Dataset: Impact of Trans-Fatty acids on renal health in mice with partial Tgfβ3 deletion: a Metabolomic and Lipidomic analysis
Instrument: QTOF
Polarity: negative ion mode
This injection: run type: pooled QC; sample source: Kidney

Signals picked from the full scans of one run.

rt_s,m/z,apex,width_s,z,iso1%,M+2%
205,399.148,1.0e3,13,-,-,-
205,692.412,9.3e2,25,-,-,-
205,338.874,9.2e2,23,-,-,-
205,444.146,9.1e2,16,-,-,-
206,295.228,1.1e3,16,-,-,-
206,415.192,1.0e3,14,-,-,-
206,430.166,9.9e2,25,-,-,-
207,464.163,1.6e3,10,1,43,63
207,146.958,1.0e3,8,-,-,-
208,592.361,1.7e3,17,1,54,-
208,297.244,1.5e3,19,-,-,-
208,445.239,1.2e3,15,-,-,-
208,419.241,1.1e3,19,-,-,-
208,667.307,9.2e2,10,-,-,-
209,417.241,1.5e3,23,-,-,-
209,239.905,1.5e3,77,-,-,-
209,548.298,1.4e3,9,-,-,-
210,283.264,3.2e3,11,1,20,-
210,466.331,2.2e3,16,1,35,-
210,409.262,1.2e3,10,-,-,-
211,90.998,1.8e3,315,-,-,-
211,474.315,1.3e3,20,-,-,-
212,606.376,9.8e2,18,-,-,-
213,652.383,2.5e3,24,1,40,-
213,150.981,9.6e2,104,-,-,-
214,530.286,1.3e3,11,-,-,-
215,738.453,1.0e3,26,-,-,-
215,152.902,9.4e2,6,-,-,-
217,534.022,1.3e3,160,-,-,-
218,668.413,1.4e3,19,1,39,-
219,806.216,3.3e3,16,1,60,23
219,594.342,2.6e3,15,1,38,-
220,210.950,2.3e3,126,-,-,-
220,471.255,2.0e3,8,-,-,-
220,151.923,1.6e3,184,-,-,-
220,449.268,1.2e3,22,-,-,-
220,186.935,1.1e3,174,-,-,-
220,638.400,9.1e2,39,-,-,-
223,221.947,1.6e3,148,-,-,-
223,180.899,1.2e3,59,-,-,-
224,511.304,1.6e3,17,-,-,-
225,596.357,3.3e3,10,1,37,-
225,206.989,2.9e3,10,-,-,-
227,352.858,1.3e3,67,-,-,-
227,662.402,9.0e2,26,-,-,-
229,578.346,2.5e3,9,1,44,-
229,463.209,2.4e3,8,1,28,-
229,504.183,1.8e3,8,-,-,-
229,473.164,1.7e3,8,-,-,-
229,518.162,1.4e3,8,-,-,-
229,457.190,1.3e3,13,-,-,-
229,579.227,1.3e3,8,-,-,-
229,243.889,9.8e2,126,-,-,-
230,666.399,3.6e3,14,1,41,-
230,580.234,2.8e3,11,1,31,-
230,395.220,2.7e3,7,-,-,-
230,625.233,2.0e3,10,1,44,-
230,578.283,1.7e3,10,1,34,-
230,570.281,1.1e3,11,-,-,-
230,489.206,1.1e3,11,-,-,-
230,666.217,8.9e2,6,-,-,-
231,684.410,2.1e3,13,1,37,-
231,616.285,1.3e3,11,-,-,-
231,611.257,9.9e2,9,-,-,-
231,461.213,9.8e2,7,-,-,-
232,437.212,2.4e3,10,1,34,-
232,699.430,1.0e3,11,-,-,-
233,494.161,3.4e3,7,1,30,-
233,371.221,3.3e3,8,1,31,-
233,471.255,2.9e3,8,1,23,-
233,449.164,2.9e3,9,1,31,23
233,445.255,2.3e3,9,1,28,-
233,433.190,1.9e3,11,1,29,-
233,568.196,1.8e3,8,-,-,-
233,480.151,1.8e3,9,-,-,-
233,439.135,1.4e3,7,-,-,-
233,451.228,1.3e3,9,-,-,-
233,482.148,1.1e3,15,-,-,-
233,642.217,1.1e3,11,-,-,-
233,508.214,9.9e2,9,-,-,-
233,758.443,9.6e2,4,-,-,-
233,450.297,9.4e2,7,-,-,-
234,413.211,3.2e3,9,1,32,-
234,470.160,3.0e3,9,1,36,-
234,552.367,2.9e3,24,1,35,-
234,456.182,2.8e3,9,-,-,-
234,465.207,2.5e3,9,1,42,-
234,425.163,2.3e3,10,1,27,30
234,466.166,1.3e3,9,-,-,-
234,409.191,1.3e3,10,-,-,-
234,411.214,1.1e3,6,-,-,-
234,387.213,1.1e3,6,-,-,-
234,446.156,9.9e2,12,-,-,-
234,484.135,9.8e2,8,-,-,-
234,529.203,9.1e2,4,-,-,-
234,379.158,9.0e2,11,-,-,-
235,698.425,2.4e3,13,-,-,-
235,389.210,2.0e3,9,-,-,-
235,347.220,1.8e3,8,-,-,-
235,618.216,1.5e3,10,1,59,-
235,408.162,1.2e3,7,-,-,-
235,427.229,1.1e3,11,-,-,-
235,505.205,1.0e3,6,-,-,-
235,432.161,9.8e2,7,-,-,-
235,460.132,9.8e2,8,-,-,-
235,164.895,9.4e2,123,-,-,-
238,622.339,1.1e3,25,-,-,-
238,640.348,8.9e2,20,-,-,-
240,654.368,1.8e3,19,1,36,-
240,608.039,1.2e3,430,-,-,-
240,704.337,9.6e2,20,-,-,-
241,713.286,1.1e3,17,1,54,-
241,352.860,1.1e3,10,-,-,-
242,636.351,3.4e3,17,1,38,-
242,620.334,1.8e3,12,1,36,-
244,225.005,8.9e2,124,-,-,-
247,164.931,1.3e3,11,-,-,-
247,349.242,9.4e2,14,-,-,-
251,150.964,9.1e2,53,-,-,-
252,180.900,1.1e3,32,-,-,-
252,376.950,1.0e3,26,-,-,-
253,506.325,1.4e3,11,1,40,-
254,624.223,1.4e3,25,-,-,-
254,164.928,1.3e3,15,-,-,-
254,352.854,1.1e3,11,-,-,-
254,281.968,9.7e2,22,-,-,-
255,409.272,2.4e3,25,1,30,-
255,547.285,9.3e2,24,-,-,-
255,158.893,9.3e2,60,-,-,-
256,206.988,2.7e3,10,-,-,-
256,623.217,1.8e3,33,-,-,-
256,330.953,1.3e3,24,-,-,-
257,620.355,3.0e3,16,1,38,-
257,606.377,1.9e3,10,-,-,-
257,255.943,1.2e3,12,-,-,-
258,604.362,1.1e3,15,-,-,-
258,311.962,1.0e3,96,-,-,-
260,546.281,2.9e3,37,-,-,-
260,244.972,1.9e3,339,-,-,-
260,438.271,1.4e3,33,-,-,-
260,430.048,8.9e2,63,-,-,-
262,473.283,2.0e3,25,-,-,-
262,152.995,1.6e3,47,-,-,-
262,434.295,1.2e3,9,-,-,-
262,299.259,1.0e3,14,-,-,-
263,102.934,1.4e3,42,-,-,-
264,384.161,3.1e3,10,1,28,-
264,442.168,1.6e3,9,1,42,32
264,418.166,1.5e3,9,-,-,-
264,520.199,1.0e3,10,-,-,-
265,389.213,3.4e3,11,1,23,-
265,323.221,2.9e3,11,-,-,-
265,385.191,2.5e3,10,1,25,-
265,403.229,2.5e3,9,-,-,-
265,391.135,1.7e3,9,-,-,-
265,357.171,1.7e3,10,-,-,-
265,481.206,1.7e3,11,1,36,-
265,455.206,1.7e3,9,-,-,-
265,436.133,1.7e3,10,-,-,-
265,460.213,1.7e3,12,-,-,-
265,422.153,1.6e3,9,-,-,-
265,656.395,1.5e3,8,1,43,-
265,356.165,1.5e3,9,-,-,-
265,363.214,1.3e3,10,-,-,-
265,377.230,1.3e3,11,-,-,-
265,437.231,1.2e3,12,-,-,-
265,491.245,1.2e3,8,-,-,-
265,441.191,1.1e3,9,-,-,-
265,492.186,1.1e3,11,-,-,-
265,510.161,1.0e3,15,-,-,-
265,601.444,8.9e2,6,-,-,-
266,594.217,3.0e3,13,1,38,-
266,355.158,1.9e3,10,-,-,-
266,580.362,1.5e3,12,-,-,-
266,426.105,1.2e3,11,-,-,-
266,467.190,1.2e3,10,-,-,-
266,668.235,1.1e3,14,-,-,-
267,418.210,1.2e3,12,-,-,-
267,463.231,1.1e3,18,-,-,-
267,152.901,1.0e3,71,-,-,-
270,305.248,1.3e3,9,-,-,-
271,594.378,1.6e3,18,1,42,-
277,180.899,9.7e2,22,-,-,-
277,262.859,8.9e2,38,-,-,-
278,532.303,9.9e2,13,-,-,-
279,630.378,1.4e3,13,1,32,-
280,281.968,9.4e2,48,-,-,-
281,206.988,2.7e3,19,-,-,-
281,235.926,1.4e3,15,-,-,-
282,502.223,2.6e3,10,-,-,-
282,492.194,1.5e3,8,-,-,-
284,352.858,1.2e3,9,-,-,-
285,452.286,1.5e3,18,-,-,-
288,230.956,1.0e3,112,-,-,-
288,241.058,9.3e2,61,-,-,-
291,433.965,1.2e3,186,-,-,-
291,236.952,1.1e3,46,-,-,-
293,625.105,1.1e3,203,-,-,-
294,427.179,3.5e3,11,1,33,-
294,381.174,1.4e3,13,-,-,-
294,448.169,1.3e3,9,-,-,-
295,472.177,3.6e3,11,1,29,-
295,443.223,3.5e3,11,1,32,-
295,391.224,2.3e3,10,1,33,-
295,620.232,2.1e3,12,1,54,25
295,410.177,2.0e3,9,-,-,-
295,429.243,1.7e3,10,1,28,-
295,417.151,1.3e3,10,-,-,-
295,462.148,1.2e3,9,-,-,-
295,486.229,1.2e3,10,-,-,-
295,526.184,1.0e3,8,-,-,-
295,481.222,1.0e3,9,-,-,-
295,444.181,9.8e2,12,-,-,-
295,383.188,9.0e2,16,-,-,-
296,411.206,2.3e3,10,-,-,-
296,389.229,1.4e3,8,-,-,-
296,507.222,1.3e3,13,1,36,-
296,468.183,1.2e3,13,-,-,-
296,536.175,9.0e2,14,-,-,-
297,349.237,2.9e3,13,1,24,-
297,382.180,9.6e2,13,-,-,-
297,580.226,9.5e2,11,-,-,-
298,415.227,2.8e3,13,1,41,-
298,570.208,1.8e3,11,1,46,-
298,561.301,1.0e3,12,-,-,-
298,738.472,9.5e2,11,-,-,-
298,241.058,8.9e2,35,-,-,-
299,1047.937,1.3e3,430,-,-,-
299,500.226,9.8e2,10,-,-,-
299,582.378,9.6e2,22,-,-,-
300,447.271,2.4e3,9,1,36,-
300,482.166,2.4e3,9,-,-,-
300,484.164,1.6e3,9,-,-,-
301,299.259,9.7e2,12,-,-,-
304,441.204,1.6e3,10,1,31,-
306,656.393,1.1e3,19,-,-,-
306,118.939,9.0e2,25,-,-,-
307,352.860,1.4e3,26,-,-,-
309,310.965,1.3e3,263,-,-,-
313,331.264,1.2e3,11,-,-,-
320,149.908,1.7e3,326,-,-,-
320,180.917,1.6e3,85,-,-,-
324,503.067,1.7e3,111,-,-,-
324,146.958,1.3e3,18,-,-,-
329,94.918,9.4e2,71,-,-,-
330,140.900,1.2e3,59,-,-,-
330,225.005,9.3e2,23,-,-,-
331,325.275,1.7e3,11,-,-,-
331,180.899,1.5e3,77,-,-,-
333,198.966,2.2e3,370,-,-,-
333,550.283,1.7e3,12,1,35,-
334,118.940,9.4e2,69,-,-,-
335,601.280,1.1e3,10,-,-,-
335,158.893,9.5e2,66,-,-,-
341,194.923,1.1e3,111,-,-,-
342,239.905,1.5e3,116,-,-,-
342,296.992,9.3e2,110,-,-,-
347,248.081,1.0e3,69,-,-,-
348,449.972,1.6e3,38,-,-,-
348,874.541,9.4e2,83,-,-,-
349,444.021,9.0e2,128,-,-,-
350,236.951,1.1e3,31,-,-,-
351,295.993,1.3e3,102,-,-,-
351,828.503,8.9e2,61,-,-,-
352,146.959,1.1e3,8,-,-,-
352,596.393,1.1e3,28,1,46,-
352,152.994,9.0e2,15,-,-,-
354,376.950,1.0e3,58,-,-,-
356,281.968,9.8e2,49,-,-,-
356,152.899,9.2e2,13,-,-,-
357,327.958,9.1e2,31,-,-,-
358,551.359,9.4e2,10,-,-,-
360,830.517,9.5e2,78,1,53,-
363,206.988,3.2e3,17,-,-,-
363,352.861,1.3e3,21,-,-,-
363,420.844,9.3e2,152,-,-,-
364,651.104,1.4e3,335,-,-,-
364,467.319,1.2e3,11,-,-,-
364,255.942,9.5e2,28,-,-,-
365,252.997,3.2e3,266,-,-,-
365,237.020,1.0e3,44,-,-,-
368,681.060,1.6e3,372,-,-,-
368,376.948,9.5e2,8,-,-,-
369,68.996,9.7e2,160,-,-,-
369,195.913,9.5e2,183,-,-,-
370,262.914,8.9e2,6,-,-,-
372,241.058,1.2e3,61,-,-,-
373,150.981,9.9e2,68,-,-,-
374,680.059,2.6e3,404,-,-,-
375,235.926,1.8e3,77,-,-,-
375,509.237,1.3e3,11,-,-,-
375,470.198,1.1e3,10,-,-,-
375,384.196,1.1e3,15,-,-,-
375,397.236,9.8e2,12,-,-,-
375,652.103,9.2e2,206,-,-,-
376,445.239,3.6e3,13,1,30,-
376,474.193,3.5e3,12,1,27,-
376,479.321,2.3e3,14,1,40,-
376,351.252,2.2e3,13,1,27,-
376,412.192,2.1e3,11,1,36,-
376,393.241,1.8e3,11,-,-,-
376,464.163,1.7e3,11,-,-,-
376,419.166,1.2e3,13,-,-,-
376,488.244,1.1e3,11,-,-,-
376,341.211,8.9e2,12,-,-,-
376,712.456,8.9e2,5,-,-,-
377,417.243,2.4e3,13,-,-,-
377,413.221,2.2e3,13,1,25,-
377,622.248,1.7e3,13,1,49,30
377,383.190,1.4e3,10,-,-,-
377,450.184,1.4e3,8,-,-,-
377,483.236,1.2e3,8,-,-,-
377,385.202,1.1e3,10,-,-,-
377,446.195,1.0e3,10,-,-,-
377,538.191,9.6e2,10,-,-,-
378,431.260,1.7e3,11,-,-,-
378,151.894,1.1e3,21,-,-,-
379,429.195,3.0e3,11,1,26,34
379,682.058,1.3e3,404,-,-,-
381,810.495,9.9e2,32,-,-,-
386,229.011,1.0e3,129,-,-,-
394,255.941,9.2e2,34,-,-,-
400,181.926,1.5e3,185,-,-,-
401,146.961,1.2e3,9,-,-,-
402,225.917,1.2e3,65,-,-,-
402,151.895,1.1e3,94,-,-,-
403,534.021,1.2e3,305,1,38,-
405,806.987,9.1e2,162,-,-,-
406,248.081,1.1e3,18,-,-,-
408,201.896,8.9e2,61,-,-,-
409,224.965,3.2e3,318,-,-,-
410,256.953,1.4e3,346,-,-,-
410,165.939,1.3e3,44,-,-,-
411,598.008,1.1e3,195,-,-,-
412,607.041,1.6e3,429,-,-,-
413,352.854,1.3e3,11,-,-,-
413,671.030,9.8e2,298,-,-,-
415,241.059,9.5e2,87,-,-,-
417,874.540,9.0e2,26,-,-,-
418,180.899,1.2e3,68,-,-,-
419,185.884,1.3e3,82,-,-,-
420,176.959,1.1e3,7,-,-,-
423,97.932,1.2e3,83,-,-,-
423,225.005,1.1e3,124,-,-,-
423,872.530,9.5e2,16,-,-,-
424,832.533,1.8e3,39,-,-,-
425,352.859,1.5e3,9,-,-,-
427,727.118,8.9e2,196,-,-,-
429,295.992,1.3e3,64,-,-,-
430,834.547,1.9e3,34,-,-,-
430,239.905,1.7e3,254,-,-,-
431,447.975,3.4e3,181,-,-,-
431,352.853,1.5e3,11,-,-,-
431,828.537,1.2e3,65,-,-,-
431,352.868,1.1e3,11,-,-,-
432,459.005,2.2e3,294,-,-,-
432,833.536,1.0e3,40,-,-,-
434,670.029,1.5e3,321,-,-,-
435,835.551,8.9e2,39,-,-,-
437,236.951,1.1e3,80,-,-,-
437,186.935,1.1e3,315,-,-,-
438,221.947,1.9e3,155,-,-,-
438,577.086,1.3e3,392,-,-,-
439,339.988,1.8e3,266,-,-,-
440,401.975,8.9e2,366,-,-,-
442,522.993,1.0e3,176,-,-,-
443,262.858,9.6e2,61,-,-,-
446,812.508,2.2e3,32,1,49,-
446,352.860,1.4e3,18,-,-,-
446,159.894,1.2e3,131,-,-,-
446,255.943,1.0e3,33,-,-,-
449,296.992,9.4e2,116,-,-,-
450,356.030,2.4e3,184,-,-,-
451,448.976,1.2e3,141,-,-,-
452,814.522,1.4e3,69,-,-,-
452,726.120,1.1e3,190,-,-,-
455,206.988,2.9e3,20,-,-,-
455,352.862,1.4e3,5,-,-,-
457,176.979,9.5e2,317,-,-,-
457,221.975,9.2e2,23,-,-,-
457,313.941,9.1e2,22,-,-,-
458,248.080,9.2e2,70,-,-,-
462,900.564,1.1e3,34,1,53,-
465,310.965,1.6e3,242,-,-,-
466,736.519,2.0e3,12,1,55,-
466,756.483,9.9e2,26,-,-,-
468,429.048,2.4e3,259,-,-,-
469,725.122,1.5e3,194,-,-,-
469,68.996,8.9e2,110,-,-,-
470,117.930,1.6e3,321,-,-,-
470,882.549,1.4e3,99,1,70,-
470,194.923,1.1e3,103,-,-,-
470,217.862,1.1e3,95,-,-,-
471,770.497,1.2e3,29,-,-,-
471,146.960,1.1e3,10,-,-,-
473,402.976,9.9e2,39,-,-,-
475,225.917,1.1e3,120,-,-,-
475,340.985,9.8e2,149,-,-,-
477,180.900,1.2e3,33,-,-,-
477,196.970,1.2e3,148,-,-,-
